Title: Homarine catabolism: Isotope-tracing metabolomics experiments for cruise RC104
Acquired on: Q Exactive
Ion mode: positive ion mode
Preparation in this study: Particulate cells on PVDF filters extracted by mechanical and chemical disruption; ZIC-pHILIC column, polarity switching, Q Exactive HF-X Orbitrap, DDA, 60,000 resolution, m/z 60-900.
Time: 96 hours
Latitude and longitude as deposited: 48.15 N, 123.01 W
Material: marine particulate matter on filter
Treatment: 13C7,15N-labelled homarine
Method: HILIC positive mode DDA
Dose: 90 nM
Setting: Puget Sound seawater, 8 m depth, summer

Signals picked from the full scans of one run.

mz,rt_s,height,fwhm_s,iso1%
142.0862,233,1.9e4,35,-
389.1413,233,1.8e4,74,-
150.0549,233,1.3e4,27,-
129.1387,233,9.4e3,90,-
145.0970,235,5.7e4,23,-
111.0443,235,2.8e4,29,-
384.1859,235,1.6e4,84,-
98.0604,236,1.4e4,52,-
223.1174,237,1.9e4,29,-
124.1121,239,1.5e4,38,-
373.2522,242,1.1e4,49,-
193.0082,242,9.0e3,22,-
221.0952,243,2.2e4,33,-
205.1069,243,1.1e4,26,-
278.2111,243,1.0e4,186,-
282.1182,243,9.3e3,29,-
84.0579,247,2.3e4,14,-
126.0436,247,2.1e4,28,-
253.1179,247,1.7e4,45,-
211.1076,247,9.7e3,49,-
131.0564,247,9.2e3,20,-
128.0464,249,1.6e4,28,-
176.0916,250,2.7e4,30,-
294.1444,250,1.5e4,40,-
215.1389,250,1.3e4,58,-
372.2488,252,5.0e4,36,-
127.0493,252,1.9e4,27,-
165.0656,252,1.7e4,26,-
119.0605,253,2.0e4,32,-
125.0364,255,6.9e4,28,13
256.2631,255,2.5e4,215,-
204.0865,255,1.6e4,40,-
188.0859,258,2.1e4,32,-
138.0548,258,1.6e4,58,-
246.0540,259,3.5e4,29,-
250.1283,259,1.7e4,27,-
290.1707,259,1.4e4,52,-
94.5471,260,1.5e4,36,-
194.0672,260,1.2e4,28,-
224.0585,260,9.8e3,39,-
84.0579,262,2.7e4,16,-
170.1286,262,2.1e4,39,-
186.0759,262,1.1e4,25,-
180.0653,263,3.9e4,32,-
146.0810,265,1.3e4,66,-
376.2325,266,1.0e4,84,-
219.1337,271,5.5e4,62,-
144.1382,271,4.7e4,25,-
84.0579,274,2.3e4,17,-
99.0556,274,1.7e4,37,-
192.0766,277,2.0e4,27,-
331.1971,277,8.5e3,89,-
476.1791,278,1.6e4,52,-
141.0882,278,1.2e4,30,-
176.0351,278,1.2e4,23,-
209.1021,280,5.5e4,33,13
254.1609,280,2.8e4,27,-
112.0620,281,1.5e4,38,-
206.1022,281,1.4e4,40,-
215.0889,281,1.2e4,36,-
83.0657,284,1.2e4,39,-
188.0665,285,4.7e4,27,-
226.1281,285,3.3e4,33,-
137.0684,285,2.5e4,24,-
234.1334,285,2.0e4,39,-
199.1109,285,1.9e4,19,-
211.1075,285,1.1e4,14,-
377.1451,287,1.7e4,46,-
217.1069,287,9.0e3,68,-
276.1074,288,1.4e4,39,-
83.0560,288,1.2e4,48,-
215.0886,288,1.2e4,14,-
87.0558,290,1.2e4,41,-
170.0810,290,9.4e3,50,-
242.2224,292,2.0e4,122,-
202.1800,292,9.7e3,46,-
62.9824,294,2.9e4,166,-
269.1008,295,5.9e4,34,-
140.1433,295,8.9e3,39,-
288.2893,296,1.3e4,79,-
157.1698,296,1.2e4,100,-
211.1073,296,8.8e3,7,-
120.1020,298,3.5e4,24,-
138.0682,301,4.5e4,9,-
162.9068,301,1.2e4,68,-
289.1073,301,9.8e3,18,-
211.1072,301,8.8e3,9,-
232.1541,302,4.4e4,65,-
136.0904,302,1.6e4,18,-
235.0802,302,1.1e4,76,-
258.1697,302,9.6e3,20,-
245.1493,302,8.8e3,44,-
187.1440,302,8.6e3,140,-
165.1385,304,1.2e4,45,-
84.0579,305,3.4e4,25,-
135.9780,305,1.0e4,27,-
228.1229,305,9.1e3,11,-
138.0682,306,6.9e4,8,-
260.1602,306,3.5e4,126,-
290.2686,306,1.5e4,144,-
215.0885,306,1.5e4,13,-
150.0265,306,8.9e3,37,-
136.4727,308,3.2e4,7,-
73.0766,308,1.2e4,65,-
160.0617,309,3.8e4,24,-
148.0965,309,1.4e4,11,-
95.0494,309,1.4e4,18,-
172.8834,309,1.1e4,40,-
135.0540,309,1.1e4,18,-
125.0379,311,4.3e4,123,-
94.5458,311,2.7e4,24,-
177.0882,311,1.9e4,20,-
171.0763,311,1.2e4,17,-
258.1082,311,1.2e4,34,-
233.1575,311,9.9e3,31,-
204.1229,311,9.6e3,21,-
60.0580,311,9.5e3,8,-
120.0387,311,9.5e3,18,-
140.0562,311,8.9e3,11,-
225.1958,311,8.8e3,37,-
94.5463,312,2.2e4,32,-
109.0511,312,1.9e4,24,-
374.1929,312,1.6e4,22,-
333.1334,312,1.2e4,14,-
223.1075,312,1.1e4,51,-
93.0218,312,1.1e4,58,-
400.2437,312,9.0e3,186,-
349.1436,313,5.5e4,35,20
112.0508,313,2.5e4,48,-
347.1491,313,2.4e4,27,-
140.0625,313,1.7e4,23,-
158.0436,313,1.7e4,25,-
473.3958,313,1.7e4,22,-
94.0404,313,1.5e4,24,-
136.0432,313,9.3e3,10,-
163.0752,313,8.5e3,111,-
198.0793,315,5.1e4,25,-
148.0964,315,1.2e4,6,-
140.0687,315,1.2e4,20,-
300.9975,315,1.1e4,40,-
135.6532,315,9.8e3,15,-
330.2633,315,9.2e3,40,-
222.1486,315,8.6e3,16,-
362.1804,315,8.5e3,13,-
135.6519,316,3.7e4,18,-
136.4732,316,3.7e4,14,-
136.0320,316,2.1e4,25,-
128.1070,316,1.4e4,35,-
429.2604,316,1.1e4,15,-
493.3266,316,9.5e3,66,-
84.0579,318,2.9e4,12,-
208.1695,318,1.7e4,204,-
115.0504,318,1.4e4,18,-
145.9854,318,1.3e4,62,-
104.1073,318,1.3e4,27,-
141.1385,318,1.1e4,48,-
156.1382,318,9.7e3,43,-
280.1288,318,8.7e3,44,-
174.1124,319,1.9e4,41,-
293.8954,319,1.2e4,15,-
209.0518,321,3.9e4,54,-
277.9217,321,2.0e4,35,-
148.0965,321,1.3e4,7,-
208.9182,321,1.1e4,20,-
135.9138,321,8.9e3,24,-
179.1622,322,1.4e4,152,-
215.0884,322,1.3e4,15,-
231.0837,323,1.3e4,22,-
131.0426,323,8.5e3,20,-
192.9443,325,2.4e4,52,-
255.0972,325,1.8e4,40,-
278.2022,325,8.9e3,76,-
304.2226,326,9.7e3,46,-
199.1692,326,9.3e3,71,-
148.0963,326,9.0e3,15,-
144.0686,328,2.6e4,6,-
137.1072,328,1.6e4,180,-
95.0494,328,1.4e4,10,-
187.1262,328,1.0e4,45,-
159.0303,328,8.9e3,57,-
112.0620,329,3.5e4,15,-
228.0686,329,3.0e4,24,-
116.1072,329,1.8e4,24,-
131.1179,329,9.6e3,27,-
199.1885,329,9.4e3,22,-
96.0560,329,9.4e3,14,-
159.0222,329,9.1e3,10,-
260.1504,330,1.5e4,36,-
380.1910,330,1.4e4,40,-
186.1851,330,1.2e4,35,-
312.2290,330,1.0e4,13,-
184.1807,330,8.9e3,14,-
115.0949,330,8.7e3,17,-
129.0659,332,2.1e4,38,-
260.1683,335,2.0e4,33,-
215.0888,335,1.7e4,23,-
211.1076,335,1.3e4,42,-
143.0813,336,2.1e4,33,-
164.1361,336,1.9e4,58,-
300.1550,336,1.9e4,36,-
179.0636,336,9.6e3,88,-
229.1908,336,9.0e3,40,-
240.1704,336,8.5e3,158,-
313.1754,339,1.6e4,22,-
136.0215,339,1.4e4,34,-
138.0239,339,1.1e4,9,-
234.1850,340,2.2e4,221,-
95.0495,340,1.8e4,16,-
286.2121,341,1.5e4,65,-
128.0707,341,1.1e4,23,-
242.1577,341,1.0e4,181,-
127.0867,343,1.2e4,38,-
210.1123,343,8.9e3,12,-
102.0342,344,2.9e4,21,-
117.0660,344,1.8e4,28,-
120.0653,344,1.1e4,21,-
124.0951,346,1.1e4,16,-
229.1989,346,9.8e3,90,-
148.0391,346,8.9e3,50,-
140.1068,346,8.6e3,20,-
126.0662,347,3.5e4,37,-
192.1746,347,1.4e4,22,-
82.5376,347,1.2e4,41,-
60.0581,347,1.1e4,32,-
138.2054,347,9.9e3,8,-
199.1108,348,3.8e4,8,-
408.2222,348,1.7e4,10,-
104.0372,348,1.5e4,215,-
536.1647,348,1.2e4,57,-
304.2842,348,1.2e4,17,-
318.1117,348,1.2e4,31,-
242.1132,348,1.1e4,20,-
94.5461,349,2.7e4,48,-
111.0394,349,1.4e4,26,-
218.1386,349,1.2e4,22,-
217.1585,349,1.1e4,38,-
198.1124,349,9.2e3,28,-
146.5329,351,2.0e4,7,-
158.1538,351,1.7e4,10,-
384.4023,351,1.5e4,10,-
355.3678,351,1.4e4,44,-
215.1025,351,1.3e4,7,-
236.0732,351,1.2e4,48,-
262.1435,351,1.1e4,53,-
165.0701,352,2.1e4,16,-
436.3417,352,2.0e4,14,-
176.0352,352,1.3e4,14,-
82.0143,352,9.8e3,75,-
475.2967,352,9.1e3,66,-
154.0442,353,4.5e4,128,-
138.1279,353,1.3e4,10,-
313.1431,353,1.3e4,12,-
367.3313,353,1.2e4,13,-
275.1750,353,1.2e4,25,-
133.0760,353,9.5e3,9,-
123.6362,353,9.1e3,10,-
66.0346,354,2.1e4,45,-
216.0959,354,1.7e4,13,-
112.0395,354,1.3e4,18,-
348.2010,354,1.2e4,6,-
63.0641,354,1.0e4,12,-
391.2837,356,5.4e4,87,-
230.0592,356,2.0e4,28,-
199.1803,356,1.7e4,42,-
96.0812,356,1.7e4,18,-
138.0231,356,1.5e4,16,-
708.5103,356,1.4e4,13,-
269.1606,356,1.2e4,21,-
199.1109,357,4.6e4,10,-
492.3232,357,3.5e4,85,-
166.0722,357,2.9e4,41,-
246.1446,357,2.8e4,123,-
103.0869,357,2.4e4,10,-
65.0267,357,1.7e4,37,-
134.0964,359,2.4e4,9,-
261.1206,359,2.3e4,13,-
536.1648,359,1.6e4,7,-
141.0648,359,1.4e4,15,-
216.0962,360,2.6e4,7,-
80.0500,360,2.5e4,9,-
319.0541,360,2.2e4,12,-
137.6376,361,3.9e4,12,-
189.0982,362,8.1e4,22,-
138.0323,362,5.3e4,25,-
110.0603,362,3.6e4,23,-
193.1333,362,2.1e4,14,-
60.0451,363,2.9e4,39,-
137.9396,364,4.6e4,21,-
340.2671,364,3.9e4,129,-
123.6605,364,2.2e4,23,-
78.0344,365,7.5e4,20,-
175.0252,365,7.0e4,19,-
146.5331,365,6.8e4,9,-
250.0508,365,2.7e4,27,-
123.6822,365,2.5e4,9,-
257.1526,365,2.1e4,26,-
197.1050,365,2.1e4,13,-
86.0969,365,1.6e4,5,-
137.9034,366,7.4e4,18,-
138.2059,366,5.7e4,15,-
137.9690,366,5.2e4,20,-
212.1432,366,5.1e4,265,-
84.0481,366,4.5e4,16,-
146.1079,366,4.4e4,26,-
383.3991,367,6.0e4,232,-
60.0644,367,5.3e4,38,-
84.0579,367,4.4e4,41,-
384.3579,367,4.1e4,46,-
147.0795,367,3.8e4,30,-
138.4660,367,2.8e4,26,-
336.3256,367,2.6e4,56,-
125.0742,369,7.4e4,25,-
141.0624,369,7.1e4,21,-
219.0795,369,6.1e4,21,-
94.5458,369,4.5e4,22,-
226.1588,369,3.7e4,24,-
285.1998,369,3.3e4,31,-
274.2736,370,3.6e4,26,-
146.5329,371,8.0e4,7,-
142.0682,371,7.7e4,24,-
283.1227,371,7.6e4,13,-
145.6196,371,7.3e4,8,-
203.1313,371,5.2e4,19,-
176.0176,371,4.7e4,21,-
138.0787,371,4.4e4,26,-
189.1045,371,4.3e4,31,-
91.0421,371,4.0e4,28,-
138.0301,371,3.6e4,26,-
138.0176,371,3.3e4,19,-
168.0572,371,3.3e4,12,-
92.0499,371,2.7e4,25,-
100.0856,372,5.4e4,23,-
138.2054,372,4.9e4,8,-
138.0797,372,4.6e4,20,-
102.0585,372,4.5e4,16,-
79.0422,372,3.1e4,21,-
137.9702,373,4.5e4,15,-
180.0653,373,4.1e4,11,-
69.0454,373,3.8e4,49,-
138.1013,373,2.6e4,8,-
226.1799,373,2.3e4,6,-
208.1695,373,2.2e4,25,-
147.0761,374,5.3e4,23,-
261.1206,374,3.4e4,26,-
66.0345,374,3.1e4,9,-
166.0722,374,3.0e4,17,-
220.1178,374,2.1e4,11,-
60.0581,374,1.9e4,17,-
234.1850,374,1.8e4,85,-
138.1403,375,7.7e4,20,-
228.2320,375,2.0e4,11,-
103.0869,375,2.0e4,91,-
138.0764,376,3.7e4,25,-
256.1652,376,3.0e4,17,-
102.0917,376,2.4e4,93,-
105.0426,378,3.8e4,42,-
175.1228,378,3.1e4,28,-
138.0365,379,4.0e4,11,-
147.0915,379,3.2e4,7,-
289.0404,379,2.3e4,16,-
86.0970,379,2.0e4,16,-
274.1216,380,2.4e4,13,-
158.1174,382,5.8e4,26,-
398.3736,382,3.3e4,13,-
256.2632,382,2.4e4,31,-
103.0544,382,2.3e4,7,-
198.1276,382,2.0e4,22,-
286.2122,382,1.9e4,14,-
138.0944,382,1.4e4,11,-
102.0665,383,7.0e4,14,-
436.3418,383,1.5e4,20,-
258.2790,383,1.5e4,11,-
124.0411,384,6.6e4,63,-
253.0928,384,2.2e4,17,-
176.0177,384,1.3e4,10,-
165.0620,385,6.8e4,24,-
147.0916,385,3.0e4,61,-
226.1800,385,1.8e4,41,-
273.2533,385,1.7e4,17,-
243.2065,385,1.7e4,10,-
536.1648,385,1.7e4,14,-
62.0374,385,1.5e4,11,-
311.1268,385,1.3e4,18,-
225.9367,385,1.0e4,18,-
165.1466,387,1.9e4,54,-
153.0658,387,1.8e4,15,-
132.0655,387,1.3e4,14,-
110.0715,387,1.3e4,51,-
133.0758,387,1.1e4,13,-
202.1072,387,1.1e4,71,-
229.1990,387,1.0e4,20,-
218.1385,388,3.6e4,39,-
151.0963,388,1.7e4,14,-
223.0963,388,1.6e4,30,-
216.0961,388,1.2e4,9,-
187.1263,388,1.0e4,18,-
288.2894,388,9.7e3,63,-
140.9591,389,3.3e4,28,-
250.0508,389,2.7e4,42,-
162.0759,389,2.2e4,38,-
